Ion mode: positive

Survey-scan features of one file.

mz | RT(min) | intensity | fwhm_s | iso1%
114.044 | 5.07 | 2.1e2 | 4 | -
177.066 | 5.08 | 5.9e1 | 8 | -
449.135 | 5.08 | 4.7e1 | 3 | -
154.977 | 5.12 | 3.8e1 | 29 | -
138.988 | 5.15 | 5.6e1 | 20 | -
141.000 | 5.15 | 4.3e1 | 9 | -
133.984 | 5.19 | 3.8e1 | 50 | -
140.961 | 5.27 | 4.7e1 | 26 | -
141.007 | 5.29 | 4.1e1 | 12 | -
149.054 | 5.30 | 1.2e2 | 4 | -
520.058 | 5.34 | 5.3e2 | 3 | -
222.113 | 5.34 | 3.2e2 | 4 | -
440.096 | 5.34 | 1.3e2 | 4 | -
536.058 | 5.34 | 3.9e1 | 7 | -
278.031 | 5.34 | 3.8e1 | 4 | -
184.998 | 5.41 | 5.3e1 | 26 | -
575.210 | 5.47 | 9.6e2 | 4 | 32
207.079 | 5.47 | 2.0e2 | 5 | -
443.072 | 5.47 | 1.5e2 | 5 | -
592.214 | 5.47 | 1.4e2 | 4 | 45
140.999 | 5.51 | 4.4e1 | 11 | -
111.026 | 5.56 | 6.5e1 | 9 | -
184.994 | 5.56 | 4.4e1 | 6 | -
141.967 | 5.58 | 4.5e1 | 34 | -
145.964 | 5.63 | 6.1e1 | 44 | -
184.998 | 5.64 | 5.0e1 | 28 | -
140.962 | 5.68 | 4.8e1 | 11 | -
139.997 | 5.70 | 3.6e1 | 38 | -
158.973 | 5.71 | 8.4e1 | 39 | -
202.136 | 5.75 | 6.7e2 | 5 | -
575.209 | 5.75 | 7.7e1 | 5 | 37
369.139 | 5.80 | 4.4e2 | 4 | -
101.973 | 5.82 | 4.2e1 | 139 | -
186.970 | 5.90 | 4.6e1 | 14 | -
145.963 | 5.97 | 4.8e1 | 6 | -
138.988 | 5.99 | 6.4e1 | 76 | -
355.137 | 6.05 | 1.3e2 | 6 | -
337.126 | 6.05 | 6.0e1 | 5 | -
534.074 | 6.07 | 9.2e2 | 5 | 24
236.127 | 6.07 | 8.6e2 | 5 | 17
454.115 | 6.07 | 2.6e2 | 3 | -
451.105 | 6.07 | 2.1e2 | 4 | -
138.137 | 6.07 | 1.7e2 | 4 | -
218.119 | 6.07 | 1.7e2 | 5 | -
325.128 | 6.07 | 1.6e2 | 4 | -
456.109 | 6.07 | 1.3e2 | 4 | -
399.194 | 6.07 | 1.2e2 | 3 | -
292.051 | 6.07 | 6.0e1 | 5 | -
202.138 | 6.07 | 5.9e1 | 7 | -
414.183 | 6.07 | 5.2e1 | 6 | -
170.110 | 6.07 | 3.8e1 | 5 | -
540.062 | 6.07 | 3.5e1 | 4 | -
252.124 | 6.09 | 5.2e1 | 6 | -
573.080 | 6.09 | 4.6e1 | 5 | -
550.075 | 6.09 | 3.9e1 | 6 | 36
186.147 | 6.09 | 3.8e1 | 4 | -
145.966 | 6.17 | 5.7e1 | 19 | -
186.975 | 6.17 | 4.6e1 | 9 | -
140.964 | 6.21 | 4.6e1 | 9 | -
575.206 | 6.24 | 7.7e1 | 7 | 32
111.026 | 6.26 | 8.8e1 | 8 | -
575.216 | 6.26 | 7.1e1 | 11 | 34
207.078 | 6.27 | 1.1e2 | 7 | 14
141.004 | 6.27 | 4.9e1 | 62 | -
101.971 | 6.29 | 3.7e1 | 13 | -
137.974 | 6.31 | 4.2e1 | 83 | -
543.239 | 6.36 | 1.1e2 | 10 | -
397.069 | 6.43 | 8.5e1 | 4 | -
525.231 | 6.43 | 7.2e1 | 4 | -
191.154 | 6.43 | 3.4e1 | 4 | -
141.968 | 6.53 | 5.2e1 | 74 | -
139.996 | 6.53 | 3.5e1 | 57 | -
113.971 | 6.56 | 4.9e1 | 101 | -
184.997 | 6.58 | 6.5e1 | 83 | -
158.972 | 6.61 | 1.0e2 | 94 | -
117.968 | 6.68 | 9.2e1 | 191 | -
140.963 | 6.70 | 5.9e1 | 18 | -
111.026 | 6.72 | 8.6e1 | 14 | -
143.969 | 6.92 | 1.2e2 | 212 | -
133.984 | 6.92 | 4.2e1 | 66 | -
154.977 | 7.04 | 3.4e1 | 40 | -
101.016 | 7.07 | 3.9e1 | 124 | -
111.026 | 7.09 | 1.1e2 | 4 | -
112.023 | 7.09 | 3.7e1 | 5 | -
141.004 | 7.16 | 4.0e1 | 19 | -
138.989 | 7.19 | 6.7e1 | 116 | -
139.997 | 7.21 | 3.7e1 | 45 | -
115.972 | 7.24 | 1.9e2 | 253 | -
111.025 | 7.29 | 8.0e1 | 6 | -
600.323 | 7.29 | 4.5e1 | 7 | -
226.194 | 7.46 | 1.5e2 | 7 | -
186.979 | 7.46 | 5.3e1 | 13 | -
244.206 | 7.46 | 4.7e1 | 4 | -
141.003 | 7.48 | 4.7e1 | 17 | -
145.964 | 7.52 | 6.5e1 | 174 | -
101.973 | 7.58 | 4.0e1 | 69 | -
101.016 | 7.62 | 3.8e1 | 38 | -
158.971 | 7.79 | 9.2e1 | 63 | -
184.998 | 7.84 | 7.0e1 | 53 | 14
111.025 | 7.99 | 1.2e2 | 5 | -
141.968 | 7.99 | 5.5e1 | 116 | -
112.024 | 7.99 | 4.4e1 | 4 | -
133.984 | 8.06 | 4.3e1 | 81 | -
137.974 | 8.09 | 4.5e1 | 111 | -
140.999 | 8.23 | 5.1e1 | 15 | -
140.962 | 8.28 | 5.4e1 | 61 | -
193.173 | 8.30 | 4.1e1 | 12 | -
228.210 | 8.33 | 2.5e2 | 14 | 16
133.983 | 8.35 | 3.5e1 | 27 | -
139.994 | 8.37 | 3.8e1 | 32 | -
112.024 | 8.43 | 4.1e1 | 12 | -
100.515 | 8.45 | 2.5e2 | 569 | -
111.025 | 8.45 | 1.1e2 | 11 | -
101.514 | 8.45 | 5.4e1 | 461 | -
137.975 | 8.47 | 3.6e1 | 11 | -
223.079 | 8.48 | 5.7e1 | 3 | -
117.968 | 8.52 | 8.7e1 | 71 | -
186.972 | 8.52 | 4.2e1 | 7 | -
223.076 | 8.60 | 7.3e1 | 4 | -
185.000 | 8.67 | 4.7e1 | 5 | -
387.203 | 8.72 | 3.6e1 | 7 | -
143.969 | 8.74 | 1.2e2 | 359 | -
138.988 | 8.76 | 6.2e1 | 181 | -
139.998 | 8.81 | 3.5e1 | 83 | -
111.026 | 8.86 | 1.2e2 | 4 | -
112.023 | 8.86 | 5.4e1 | 18 | -
133.984 | 8.88 | 4.3e1 | 36 | -
113.972 | 8.89 | 6.9e1 | 335 | -
111.025 | 8.93 | 1.3e2 | 9 | -
112.023 | 8.93 | 6.1e1 | 9 | -
101.973 | 8.94 | 3.7e1 | 103 | -
141.003 | 8.99 | 4.3e1 | 15 | -
140.962 | 8.99 | 4.1e1 | 16 | -
101.016 | 8.99 | 4.1e1 | 72 | -
491.132 | 9.08 | 1.1e2 | 15 | -
405.231 | 9.08 | 9.5e1 | 5 | -
486.126 | 9.08 | 7.4e1 | 15 | -
369.192 | 9.08 | 6.4e1 | 4 | -
792.436 | 9.08 | 4.1e1 | 8 | -
295.094 | 9.10 | 5.8e1 | 8 | -
466.252 | 9.11 | 3.9e2 | 7 | -
409.190 | 9.11 | 4.4e1 | 16 | -
186.970 | 9.11 | 3.8e1 | 5 | -
141.000 | 9.13 | 4.4e1 | 10 | -
475.281 | 9.16 | 1.1e2 | 16 | -
223.066 | 9.16 | 3.8e1 | 15 | -
418.248 | 9.18 | 1.9e2 | 18 | -
111.025 | 9.18 | 8.4e1 | 11 | -
492.135 | 9.18 | 4.0e1 | 14 | -
147.075 | 9.18 | 3.5e1 | 14 | -
608.258 | 9.20 | 6.8e1 | 13 | 97
432.263 | 9.20 | 6.0e1 | 15 | -
323.061 | 9.22 | 1.7e2 | 15 | -
875.328 | 9.22 | 7.6e1 | 13 | 59
143.972 | 9.22 | 7.3e1 | 8 | -
482.132 | 9.22 | 6.0e1 | 15 | -
202.998 | 9.22 | 5.2e1 | 14 | -
172.985 | 9.22 | 4.0e1 | 17 | -
387.196 | 9.23 | 2.0e3 | 14 | -
466.249 | 9.23 | 4.9e2 | 15 | 37
790.426 | 9.23 | 4.9e2 | 7 | 45
489.135 | 9.23 | 2.5e2 | 14 | 27
267.139 | 9.23 | 1.6e2 | 15 | 17
488.293 | 9.23 | 1.5e2 | 14 | -
405.239 | 9.23 | 1.3e2 | 9 | -
415.159 | 9.23 | 1.2e2 | 14 | -
355.128 | 9.23 | 1.0e2 | 10 | 40
281.120 | 9.23 | 1.0e2 | 14 | -
416.157 | 9.23 | 7.9e1 | 12 | 47
829.324 | 9.23 | 7.6e1 | 8 | 56
295.098 | 9.23 | 6.6e1 | 10 | 26
235.061 | 9.23 | 4.4e1 | 6 | -
409.183 | 9.23 | 4.3e1 | 8 | -
321.063 | 9.23 | 3.9e1 | 6 | -
237.024 | 9.23 | 3.8e1 | 15 | -
388.207 | 9.25 | 7.0e2 | 15 | 21
404.230 | 9.25 | 4.9e2 | 14 | -
474.276 | 9.25 | 3.8e2 | 15 | -
121.072 | 9.25 | 3.6e2 | 15 | 11
105.077 | 9.25 | 2.6e2 | 14 | 10
369.191 | 9.25 | 1.1e2 | 6 | -
325.059 | 9.25 | 8.1e1 | 14 | -
222.066 | 9.25 | 7.7e1 | 8 | 29
487.134 | 9.25 | 5.4e1 | 12 | -
419.254 | 9.25 | 4.9e1 | 17 | -
277.197 | 9.35 | 5.6e1 | 13 | -
139.996 | 9.35 | 4.9e1 | 18 | -
141.968 | 9.37 | 4.8e1 | 39 | -
184.997 | 9.49 | 6.4e1 | 98 | -
112.023 | 9.49 | 3.7e1 | 36 | -
140.966 | 9.57 | 5.0e1 | 18 | -
140.961 | 9.59 | 3.8e1 | 18 | -
158.972 | 9.62 | 7.8e1 | 84 | 14
133.984 | 9.69 | 4.4e1 | 53 | -
243.899 | 9.69 | 3.7e1 | 26 | -
141.003 | 9.81 | 5.1e1 | 33 | -
137.974 | 9.84 | 5.0e1 | 65 | -
140.961 | 9.88 | 3.8e1 | 10 | -
141.968 | 9.98 | 4.0e1 | 8 | -
111.025 | 10.00 | 8.3e1 | 9 | -
141.003 | 10.07 | 4.3e1 | 29 | -
297.261 | 10.24 | 1.2e2 | 14 | -
191.191 | 10.25 | 2.2e2 | 17 | 21
135.126 | 10.25 | 1.8e2 | 16 | 15
346.317 | 10.27 | 1.5e2 | 14 | -
112.024 | 10.27 | 3.4e1 | 23 | -
163.000 | 10.29 | 5.5e1 | 13 | -
141.972 | 10.29 | 4.8e1 | 5 | -
149.142 | 10.29 | 3.5e1 | 9 | -
253.231 | 10.30 | 2.5e2 | 12 | 24
209.204 | 10.30 | 9.7e1 | 14 | -
337.255 | 10.30 | 6.4e1 | 17 | -
121.110 | 10.30 | 4.3e1 | 15 | -
371.195 | 10.30 | 3.5e1 | 12 | -
332.301 | 10.32 | 8.2e1 | 16 | -
417.201 | 10.32 | 4.9e1 | 17 | -
381.284 | 10.35 | 3.7e1 | 16 | -
151.106 | 10.37 | 5.6e1 | 12 | -
376.328 | 10.39 | 1.4e2 | 12 | 21
341.287 | 10.39 | 4.4e1 | 11 | -
390.342 | 10.41 | 8.5e1 | 14 | -
253.230 | 10.47 | 5.0e1 | 8 | -
101.972 | 10.49 | 4.2e1 | 52 | -
141.969 | 10.49 | 4.1e1 | 29 | -
100.018 | 10.53 | 7.1e1 | 553 | -
158.972 | 10.61 | 5.0e1 | 41 | -
133.984 | 10.64 | 4.9e1 | 83 | -
243.901 | 10.64 | 3.8e1 | 45 | -
184.998 | 10.76 | 5.1e1 | 70 | -
139.997 | 10.93 | 3.9e1 | 31 | -
112.024 | 10.95 | 4.2e1 | 26 | -
141.972 | 10.97 | 4.3e1 | 12 | -
111.025 | 11.00 | 1.0e2 | 12 | -
145.965 | 11.04 | 4.9e1 | 18 | -
141.002 | 11.04 | 4.7e1 | 10 | -
141.003 | 11.29 | 6.3e1 | 17 | -
111.025 | 11.38 | 1.4e2 | 4 | -
112.024 | 11.38 | 6.5e1 | 10 | -
158.974 | 11.56 | 3.7e1 | 48 | -
243.900 | 11.61 | 3.9e1 | 14 | -
145.965 | 11.63 | 4.6e1 | 36 | -
138.988 | 11.73 | 6.1e1 | 133 | -
184.995 | 11.77 | 5.5e1 | 12 | -
111.025 | 11.83 | 1.0e2 | 5 | -
243.898 | 11.83 | 3.8e1 | 5 | -
184.997 | 11.87 | 5.2e1 | 10 | -
145.961 | 11.89 | 5.1e1 | 9 | -
141.004 | 11.89 | 4.8e1 | 13 | -
145.965 | 11.97 | 4.8e1 | 7 | -
484.410 | 12.06 | 3.5e1 | 4 | -
145.964 | 12.09 | 5.3e1 | 115 | -
184.998 | 12.21 | 5.2e1 | 68 | -
112.023 | 12.23 | 5.0e1 | 10 | -
139.997 | 12.29 | 3.5e1 | 70 | -
141.969 | 12.33 | 4.0e1 | 27 | -
243.901 | 12.38 | 3.7e1 | 18 | -
112.023 | 12.46 | 4.5e1 | 6 | -
371.121 | 12.62 | 6.1e1 | 8 | 33
141.002 | 12.62 | 3.8e1 | 7 | -
149.033 | 12.65 | 6.0e1 | 8 | -
279.174 | 12.65 | 3.8e1 | 9 | -
111.025 | 12.67 | 1.7e2 | 5 | -
112.024 | 12.67 | 7.3e1 | 5 | -
243.901 | 12.79 | 4.5e1 | 30 | -
112.024 | 13.04 | 8.8e1 | 5 | -
141.001 | 13.04 | 4.8e1 | 19 | -
243.898 | 13.04 | 4.8e1 | 14 | -
141.004 | 13.16 | 4.4e1 | 16 | -
140.996 | 13.23 | 4.1e1 | 11 | -
111.025 | 13.28 | 1.9e2 | 4 | -
112.023 | 13.28 | 7.1e1 | 5 | -
101.972 | 13.31 | 4.2e1 | 149 | -
184.998 | 13.42 | 5.3e1 | 45 | -
141.001 | 13.48 | 5.0e1 | 19 | -
133.984 | 13.57 | 3.8e1 | 27 | -
243.897 | 13.60 | 4.8e1 | 14 | -
112.023 | 13.65 | 6.9e1 | 7 | -
138.988 | 13.76 | 5.2e1 | 60 | -
140.999 | 13.89 | 5.0e1 | 10 | -
138.990 | 13.89 | 4.4e1 | 6 | -
746.606 | 13.91 | 5.0e1 | 18 | -
182.974 | 13.93 | 5.1e1 | 71 | -
243.901 | 13.93 | 4.4e1 | 32 | -
658.551 | 13.94 | 5.8e1 | 12 | 37
614.520 | 13.98 | 7.0e1 | 33 | -
112.023 | 14.03 | 5.6e1 | 5 | -
145.964 | 14.06 | 4.3e1 | 40 | -
570.489 | 14.10 | 5.7e1 | 26 | -
184.998 | 14.10 | 4.5e1 | 31 | -
526.463 | 14.11 | 5.5e1 | 22 | 43
111.025 | 14.16 | 1.3e2 | 18 | -
482.435 | 14.16 | 3.8e1 | 28 | -
658.549 | 14.23 | 7.1e1 | 11 | 33
184.993 | 14.23 | 4.0e1 | 8 | -
138.986 | 14.23 | 3.8e1 | 5 | -
138.988 | 14.28 | 5.4e1 | 22 | -
243.901 | 14.44 | 4.2e1 | 22 | -
182.974 | 14.45 | 5.5e1 | 36 | -
243.897 | 14.62 | 3.9e1 | 11 | -
182.971 | 14.66 | 5.2e1 | 7 | -
111.025 | 14.67 | 1.1e2 | 9 | -
112.023 | 14.67 | 5.3e1 | 5 | -
138.985 | 14.67 | 3.7e1 | 20 | -
256.276 | 14.69 | 8.8e1 | 6 | -
427.401 | 14.73 | 4.9e1 | 12 | 35
270.296 | 14.88 | 9.3e1 | 5 | 24
282.297 | 14.93 | 3.6e1 | 8 | -
243.899 | 14.95 | 6.6e1 | 13 | -
138.987 | 15.12 | 6.1e1 | 46 | -
182.974 | 15.13 | 5.8e1 | 58 | -
143.970 | 15.17 | 7.1e1 | 66 | -
184.999 | 15.20 | 4.4e1 | 60 | -
243.900 | 15.24 | 7.1e1 | 29 | -
115.972 | 15.25 | 1.2e2 | 44 | -
117.968 | 15.25 | 4.6e1 | 23 | -
111.025 | 15.29 | 1.5e2 | 18 | -
112.023 | 15.29 | 5.9e1 | 23 | -
117.971 | 15.32 | 4.6e1 | 5 | -
245.896 | 15.34 | 4.1e1 | 15 | -
133.985 | 15.35 | 4.8e1 | 30 | -
117.968 | 15.47 | 5.0e1 | 17 | -
243.901 | 15.51 | 6.1e1 | 16 | 18
272.293 | 15.54 | 1.5e2 | 5 | -
182.971 | 15.61 | 3.6e1 | 7 | -
339.364 | 15.68 | 6.3e1 | 5 | -
243.898 | 15.71 | 5.5e1 | 21 | -
484.435 | 15.73 | 6.4e1 | 12 | 20
338.361 | 15.75 | 3.0e2 | 10 | -
384.370 | 15.75 | 1.8e2 | 10 | 28
147.941 | 15.81 | 3.5e1 | 11 | -
408.952 | 15.86 | 5.8e1 | 5 | -
284.313 | 16.05 | 1.1e2 | 10 | -
310.328 | 16.09 | 5.2e1 | 6 | -
147.942 | 16.37 | 3.7e1 | 40 | -
149.942 | 16.37 | 3.7e1 | 56 | -
101.077 | 16.60 | 2.0e2 | 115 | -
391.304 | 16.75 | 9.7e1 | 5 | -
610.225 | 16.95 | 4.6e1 | 11 | -
611.222 | 16.99 | 3.5e1 | 8 | -
538.194 | 17.05 | 5.1e1 | 6 | -
536.197 | 17.07 | 1.1e2 | 5 | -
338.360 | 17.09 | 1.0e2 | 5 | -
102.098 | 17.62 | 6.3e1 | 14 | -
102.134 | 17.62 | 4.6e1 | 6 | -
226.967 | 17.73 | 6.7e1 | 7 | -
100.514 | 17.84 | 7.3e2 | 4 | -
306.912 | 17.84 | 1.6e2 | 5 | -
101.515 | 17.84 | 1.5e2 | 3 | -
112.024 | 17.84 | 1.4e2 | 4 | -
101.019 | 17.84 | 1.2e2 | 4 | -
224.005 | 17.84 | 4.9e1 | 9 | -
137.974 | 17.85 | 1.6e2 | 9 | -
100.020 | 17.85 | 1.1e2 | 7 | -
270.906 | 17.85 | 7.5e1 | 10 | -
109.977 | 17.85 | 6.7e1 | 5 | -
179.002 | 17.85 | 6.1e1 | 9 | -
299.909 | 17.85 | 5.9e1 | 6 | -
260.901 | 17.85 | 5.4e1 | 6 | -
110.984 | 17.85 | 4.6e1 | 5 | -
108.970 | 17.87 | 8.8e1 | 8 | -
271.908 | 17.87 | 5.8e1 | 11 | -
103.965 | 17.87 | 4.6e1 | 10 | -
124.966 | 17.87 | 4.6e1 | 9 | -
142.974 | 17.92 | 7.8e1 | 18 | -
141.966 | 17.94 | 5.5e2 | 17 | -
115.973 | 17.94 | 1.9e2 | 15 | -
112.965 | 17.94 | 1.2e2 | 14 | -
287.909 | 17.94 | 7.7e1 | 7 | -
111.977 | 17.94 | 5.6e1 | 11 | -
270.901 | 17.94 | 5.5e1 | 9 | -
158.970 | 17.96 | 5.1e2 | 22 | -
113.969 | 17.96 | 4.5e2 | 16 | -
128.960 | 17.96 | 1.2e2 | 21 | -
246.880 | 17.96 | 1.1e2 | 12 | -
408.808 | 17.96 | 9.5e1 | 14 | -
263.882 | 17.96 | 7.5e1 | 4 | -
262.878 | 17.96 | 6.7e1 | 11 | -
149.962 | 17.96 | 4.3e1 | 13 | -
241.901 | 17.96 | 4.2e1 | 11 | -
114.977 | 17.97 | 1.2e2 | 18 | -
275.905 | 17.97 | 5.8e1 | 13 | -
139.974 | 17.97 | 5.2e1 | 11 | -
512.852 | 17.97 | 4.1e1 | 7 | -
406.810 | 17.97 | 3.9e1 | 9 | -
185.996 | 17.97 | 3.8e1 | 11 | -
303.899 | 17.99 | 1.5e2 | 11 | -
258.897 | 17.99 | 1.2e2 | 15 | -
159.978 | 17.99 | 9.3e1 | 16 | -
156.977 | 17.99 | 5.3e1 | 21 | -
136.468 | 17.99 | 4.8e1 | 13 | -
261.885 | 17.99 | 4.4e1 | 6 | -
494.839 | 17.99 | 4.3e1 | 10 | -
145.941 | 18.01 | 1.5e2 | 20 | -
117.944 | 18.01 | 7.0e1 | 20 | -
130.975 | 18.02 | 1.1e2 | 17 | -
300.878 | 18.02 | 6.0e1 | 13 | -
155.012 | 18.02 | 4.3e1 | 15 | -
443.790 | 18.02 | 4.1e1 | 8 | -
126.975 | 18.02 | 3.8e1 | 12 | -
451.810 | 18.02 | 3.5e1 | 10 | -
